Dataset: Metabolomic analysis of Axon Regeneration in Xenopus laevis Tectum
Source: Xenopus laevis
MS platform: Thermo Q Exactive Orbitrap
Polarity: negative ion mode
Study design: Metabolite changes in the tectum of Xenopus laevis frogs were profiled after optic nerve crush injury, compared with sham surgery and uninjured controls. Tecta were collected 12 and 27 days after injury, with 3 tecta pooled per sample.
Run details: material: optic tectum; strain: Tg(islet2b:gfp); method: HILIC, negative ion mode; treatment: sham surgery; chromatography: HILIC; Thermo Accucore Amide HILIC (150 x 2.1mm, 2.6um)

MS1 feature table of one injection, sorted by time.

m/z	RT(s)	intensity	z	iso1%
193.9263	604	1.1e5	-	-
128.9586	605	1.2e5	-	-
122.9745	605	3.8e4	-	-
133.0510	605	3.3e4	-	-
119.9460	606	3.8e5	-	-
173.0844	606	7.1e4	-	-
82.9529	607	2.5e5	-	-
208.9395	607	4.5e4	-	-
135.0749	608	3.9e5	-	-
190.9280	608	2.1e5	-	-
129.0548	608	1.7e5	-	-
162.9817	608	1.4e5	-	-
148.0508	608	1.0e5	-	-
145.0511	608	9.9e4	-	-
136.8622	608	9.8e4	-	-
197.9628	608	9.2e4	-	-
286.0814	608	9.1e4	-	-
218.9596	608	8.9e4	-	-
164.0458	608	8.6e4	-	-
244.9856	608	4.9e4	-	-
68.9945	608	4.9e4	-	-
96.9590	609	8.1e4	-	-
119.9460	610	3.7e5	-	-
121.9430	610	1.3e5	-	-
195.0506	610	3.9e4	-	-
189.9311	612	1.5e5	-	-
102.9557	612	1.4e5	-	-
80.9736	612	9.7e4	-	-
101.0233	612	7.4e4	-	-
178.9485	613	8.8e4	-	-
107.0240	614	1.6e5	-	-
122.0350	614	1.5e5	-	-
136.0508	614	1.4e5	-	-
134.0351	614	1.3e5	-	-
93.0082	614	1.1e5	1	14
108.0193	614	1.0e5	-	-
84.0079	614	6.5e4	-	-
141.0297	614	3.4e4	-	-
149.0460	614	3.4e4	-	-
150.8887	614	3.3e4	-	-
105.9593	615	4.0e5	-	-
99.9247	615	2.9e5	-	-
132.9225	615	2.7e5	-	-
210.0615	615	1.2e5	-	-
91.0256	615	3.3e4	-	-
208.0644	616	4.0e5	-	-
194.9055	616	3.9e5	-	-
82.9529	616	2.5e5	-	-
186.1032	616	1.8e5	-	-
173.0844	616	8.5e4	-	-
256.0497	616	5.4e4	-	-
164.9266	617	1.2e5	-	-
132.9225	618	1.8e5	-	-
108.0192	618	8.4e4	-	-
129.0548	619	1.6e5	1	9
221.0528	619	1.0e5	-	-
217.0297	619	7.3e4	-	-
134.8640	619	6.0e4	-	-
91.0134	619	3.5e4	-	-
215.0326	620	2.0e5	-	-
80.9736	621	9.9e4	-	-
90.9938	621	5.9e4	-	-
91.0108	621	4.3e4	-	-
146.9604	622	1.2e5	-	-
107.0433	622	1.0e5	-	-
101.0233	622	8.6e4	-	-
105.0447	622	8.0e4	-	-
103.0138	622	6.0e4	-	-
114.0186	622	4.8e4	-	-
166.9237	622	4.4e4	-	-
118.9259	622	3.4e4	-	-
83.0239	624	4.1e5	1	3
256.9595	624	1.2e5	-	-
192.9642	624	7.2e4	-	-
318.9301	624	6.1e4	-	-
190.9756	624	3.7e4	-	-
135.0749	626	3.6e5	-	-
215.0326	626	2.2e5	-	-
221.0528	626	1.0e5	-	-
223.0499	626	3.4e4	-	-
189.9311	627	1.3e5	-	-
90.9938	627	4.7e4	-	-
172.0913	628	3.8e4	-	-
109.0397	629	2.4e5	-	-
190.9280	629	1.7e5	-	-
122.0350	629	1.4e5	-	-
107.0240	629	1.4e5	-	-
136.0507	629	1.2e5	-	-
134.0351	629	1.2e5	-	-
125.0347	629	1.0e5	-	-
145.0511	629	9.2e4	-	-
120.0557	629	8.4e4	-	-
148.0508	629	8.1e4	-	-
107.0352	629	8.0e4	-	-
110.0349	629	6.3e4	-	-
123.0190	629	5.4e4	-	-
150.0301	629	4.9e4	-	-
121.0397	629	4.8e4	-	-
121.0510	629	4.3e4	-	-
131.0354	629	4.1e4	-	-
82.9529	630	2.8e5	-	-
132.0558	630	1.0e5	-	-
164.0459	630	8.9e4	-	-
91.0117	630	4.3e4	-	-
157.0513	630	3.6e4	-	-
91.0041	631	2.7e5	-	-
189.9747	631	1.3e5	-	-
163.9519	631	6.2e4	-	-
134.8937	632	6.0e5	-	-
132.9225	632	2.1e5	-	-
91.0110	632	4.3e4	-	-
105.9593	633	4.5e5	-	-
119.9460	633	3.5e5	-	-
130.9563	633	2.0e5	-	-
217.0297	633	6.7e4	-	-
135.9701	634	1.1e5	-	-
194.9055	636	3.4e5	-	-
173.0844	636	9.7e4	-	-
172.0834	636	5.1e4	-	-
196.9011	636	3.5e4	-	-
129.0548	637	1.7e5	-	-
134.8939	638	4.9e5	-	-
121.0285	638	3.3e5	-	-
90.9932	638	3.9e4	-	-
83.0239	640	6.3e5	-	-
136.0507	640	2.0e5	-	-
93.0082	640	1.4e5	-	-
130.0402	640	7.7e4	-	-
129.0296	640	5.4e4	-	-
133.0511	640	5.1e4	-	-
161.0462	640	4.9e4	-	-
147.0668	640	4.6e4	-	-
90.9936	640	4.3e4	-	-
173.0463	640	3.4e4	-	-
137.0460	640	3.3e4	-	-
91.0286	640	3.2e4	-	-
105.9593	642	4.6e5	-	-
135.9701	642	8.1e4	-	-
173.0845	642	8.0e4	-	-
207.9421	644	1.0e5	-	-
80.9736	644	9.3e4	-	-
135.0749	646	3.2e5	-	-
129.0548	646	1.5e5	-	-
178.0715	646	7.3e4	-	-
332.9459	646	5.7e4	-	-
270.9753	647	5.1e4	-	-
172.0836	648	5.2e4	-	-
109.0396	649	5.5e5	1	5
134.8937	649	4.1e5	-	-
107.0240	649	2.8e5	-	-
136.0507	649	2.6e5	-	-
122.0350	649	2.5e5	-	-
134.0351	649	2.4e5	-	-
190.9280	649	1.9e5	-	-
125.0347	649	1.9e5	-	-
145.0512	649	1.9e5	-	-
107.0433	649	1.9e5	-	-
132.0558	649	1.8e5	-	-
148.0508	649	1.8e5	-	-
108.0192	649	1.8e5	-	-
120.0557	649	1.6e5	-	-
164.0459	649	1.5e5	-	-
107.0352	649	1.4e5	-	-
138.0664	649	1.4e5	-	-
110.0349	649	1.2e5	-	-
163.0618	649	1.1e5	-	-
146.9378	649	1.1e5	-	-
123.0190	649	1.0e5	-	-
123.0554	649	9.8e4	-	-
124.0507	649	9.8e4	-	-
130.0401	649	9.7e4	-	-
113.0346	649	9.6e4	-	-
138.0300	649	9.2e4	-	-
152.0458	649	8.9e4	-	-
121.0510	649	8.4e4	-	-
121.0397	649	8.4e4	-	-
150.0301	649	8.0e4	-	-
134.0715	649	7.9e4	-	-
114.0186	649	7.8e4	-	-
131.0354	649	7.8e4	-	-
137.0348	649	7.2e4	-	-
161.0462	649	7.0e4	-	-
120.0193	649	6.9e4	-	-
99.0188	649	6.8e4	-	-
175.0619	649	6.8e4	-	-
157.0513	649	6.6e4	-	-
149.0461	649	6.5e4	-	-
155.0455	649	6.4e4	-	-
178.0617	649	5.5e4	-	-
141.0297	649	5.5e4	-	-
171.0672	649	4.9e4	-	-
127.0503	649	4.7e4	-	-
159.0669	649	4.6e4	-	-
146.0352	649	4.3e4	-	-
177.0776	649	4.0e4	-	-
179.0570	649	3.9e4	-	-
191.0571	649	3.5e4	-	-
128.0344	649	3.3e4	-	-
130.9563	652	2.0e5	-	-
132.8669	652	1.3e5	-	-
172.0922	652	3.7e4	-	-
91.0109	653	4.1e4	-	-
134.8937	654	4.5e5	-	-
134.8639	654	1.1e5	-	-
162.9817	654	1.0e5	-	-
178.9768	654	7.6e4	-	-
286.0814	654	7.2e4	-	-
197.9628	654	5.1e4	-	-
68.9945	654	5.1e4	-	-
118.9915	654	4.3e4	-	-
105.9593	655	6.2e5	-	-
173.0844	655	1.1e5	-	-
107.9551	655	3.3e4	-	-
213.0170	655	3.3e4	-	-
82.9529	656	5.2e5	-	-
119.9460	656	3.6e5	-	-
256.0498	656	6.9e4	-	-
136.8622	656	5.8e4	-	-
121.0285	657	3.4e5	-	-
109.0397	658	3.8e5	-	-
204.9438	658	2.6e5	-	-
107.0240	658	2.2e5	-	-
136.0508	658	1.8e5	-	-
122.0350	658	1.8e5	-	-
190.9280	658	1.8e5	-	-
134.0351	658	1.8e5	-	-
134.8640	658	1.5e5	-	-
129.0548	658	1.5e5	-	-
145.0512	658	1.4e5	-	-
108.0193	658	1.4e5	-	-
148.0509	658	1.3e5	-	-
125.0347	658	1.3e5	-	-
120.0557	658	1.2e5	-	-
132.0558	658	1.2e5	-	-
107.0352	658	1.2e5	-	-
206.9442	658	1.0e5	-	-
162.9818	658	8.0e4	-	-
140.0457	658	7.8e4	-	-
160.9536	658	7.3e4	-	-
134.0715	658	6.4e4	-	-
118.0401	658	5.7e4	-	-
119.0241	658	4.4e4	-	-
107.0370	658	3.4e4	-	-
132.9225	660	2.4e5	-	-
105.9593	661	6.5e5	-	-
119.9460	661	3.5e5	-	-
210.0615	661	2.4e5	-	-
99.9246	661	2.2e5	-	-
132.8669	661	1.1e5	-	-
173.0844	661	1.0e5	-	-
132.9534	661	8.1e4	-	-
119.9751	661	5.1e4	-	-
142.9809	661	4.9e4	-	-
91.0000	662	6.2e4	-	-
135.0749	663	3.3e5	-	-
90.9938	663	5.9e4	-	-
91.0117	663	4.0e4	-	-
90.9793	664	3.3e4	-	-
80.9736	666	8.0e4	-	-
130.9563	667	2.0e5	-	-
105.9593	669	6.4e5	-	-
82.9529	669	3.0e5	-	-
68.0129	670	2.2e5	-	-
82.0286	670	1.6e5	-	-
124.0506	670	1.3e5	-	-
80.0242	670	1.3e5	-	-
163.0618	670	1.1e5	-	-
96.0079	670	1.1e5	-	-
134.0715	670	1.1e5	-	-
113.0346	670	1.1e5	-	-
152.0458	670	1.0e5	-	-
104.0243	670	9.8e4	-	-
150.0301	670	9.6e4	-	-
99.0188	670	9.3e4	-	-
137.0347	670	8.8e4	-	-
175.0619	670	8.7e4	-	-
154.0614	670	8.4e4	-	-
119.0241	670	6.8e4	-	-
161.0462	670	6.8e4	-	-
116.0244	670	6.3e4	-	-
137.0460	670	5.6e4	-	-
139.0504	670	5.2e4	-	-
94.0035	670	5.2e4	-	-
127.0503	670	4.9e4	-	-
191.0571	670	4.7e4	-	-
146.0352	670	4.7e4	-	-
177.0777	670	4.6e4	-	-
86.0235	670	4.2e4	-	-
143.0454	670	4.0e4	-	-
97.0396	670	3.9e4	-	-
69.0082	670	3.8e4	-	-
98.0348	670	3.8e4	-	-
153.0298	670	3.7e4	-	-
160.9177	670	3.5e4	-	-
112.0030	670	3.4e4	-	-
162.0302	670	3.3e4	-	-
172.0625	670	3.3e4	-	-
102.9557	671	1.1e5	-	-
135.0303	671	7.8e4	-	-
133.0398	671	4.8e4	-	-
151.0254	671	3.3e4	-	-
127.0140	672	3.7e4	-	-
109.0397	673	6.2e5	-	-
107.0240	673	3.4e5	-	-
122.0350	673	3.1e5	-	-
136.0507	673	3.0e5	-	-
134.0351	673	2.8e5	-	-
145.0511	673	2.5e5	-	-
107.0433	673	2.5e5	-	-
93.0082	673	2.4e5	-	-
125.0347	673	2.2e5	-	-
132.0558	673	2.2e5	-	-
108.0192	673	2.2e5	-	-
107.0352	673	2.0e5	-	-
148.0508	673	2.0e5	-	-
164.0459	673	1.9e5	-	-
111.0189	673	1.8e5	-	-
120.0557	673	1.8e5	-	-
138.0664	673	1.6e5	-	-
110.0349	673	1.5e5	-	-
84.0079	673	1.2e5	-	-
123.0554	673	1.2e5	-	-
123.0190	673	1.2e5	-	-
130.0401	673	1.2e5	-	-
140.0457	673	1.2e5	-	-
121.0397	673	1.1e5	-	-
121.0510	673	1.0e5	-	-
92.0242	673	9.5e4	-	-
114.0186	673	9.3e4	-	-
138.0300	673	9.2e4	-	-
131.0354	673	9.0e4	-	-
98.0236	673	8.8e4	-	-
118.0401	673	8.7e4	-	-
120.0193	673	8.1e4	-	-
159.0669	673	7.3e4	-	-
133.0510	673	7.1e4	-	-
178.0617	673	6.8e4	-	-
147.0668	673	6.8e4	-	-
129.0296	673	6.8e4	-	-
155.0455	673	6.6e4	-	-
166.0616	673	6.2e4	-	-
149.0461	673	6.1e4	-	-
141.0297	673	5.9e4	-	-
171.0672	673	5.7e4	-	-
173.0463	673	4.1e4	-	-
179.0570	673	4.1e4	-	-
126.0299	673	4.0e4	-	-
182.0567	673	3.8e4	-	-
132.0194	673	3.8e4	-	-
205.0729	673	3.7e4	-	-
168.0408	673	3.4e4	-	-
135.0191	673	3.4e4	-	-
110.0237	673	3.4e4	-	-
187.0621	673	3.3e4	-	-
189.0778	674	4.3e4	-	-
101.0233	676	7.9e4	-	-
146.9651	678	5.0e5	-	-
109.0397	680	5.0e5	-	-
134.0351	680	2.3e5	-	-
122.0350	680	2.3e5	-	-
136.0507	680	2.3e5	-	-
123.0554	680	1.3e5	-	-
218.9596	680	9.8e4	-	-
84.0079	680	9.0e4	-	-
257.8195	680	8.5e4	-	-
137.0348	680	7.1e4	-	-
152.0458	680	7.1e4	-	-
121.0397	680	6.7e4	-	-
120.0193	680	6.0e4	-	-
141.0297	680	4.7e4	-	-
132.8669	681	6.8e5	-	-
162.8384	681	4.8e5	-	-
134.8640	681	4.0e5	-	-
134.8651	681	2.5e5	-	-
145.0511	681	2.1e5	-	-
136.8622	681	1.9e5	-	-
138.0664	681	1.8e5	-	-
108.0192	681	1.8e5	-	-
125.0347	681	1.8e5	-	-
148.0508	681	1.7e5	-	-
164.0459	681	1.5e5	-	-
120.0557	681	1.5e5	-	-
286.0814	681	1.2e5	-	-
162.9817	681	1.0e5	-	-
96.0079	681	9.5e4	-	-
130.0401	681	8.7e4	-	-
157.0513	681	8.4e4	-	-
150.0301	681	8.0e4	-	-
140.0457	681	7.9e4	-	-
131.0354	681	6.8e4	-	-
136.8610	681	6.7e4	-	-
116.0244	681	5.1e4	-	-
162.0666	681	4.0e4	-	-
107.0370	681	4.0e4	-	-
91.0289	681	3.9e4	-	-
244.9855	681	3.6e4	-	-
160.0509	681	3.5e4	-	-
144.0559	681	3.5e4	-	-
85.0031	681	3.5e4	-	-
315.8338	681	3.4e4	-	-
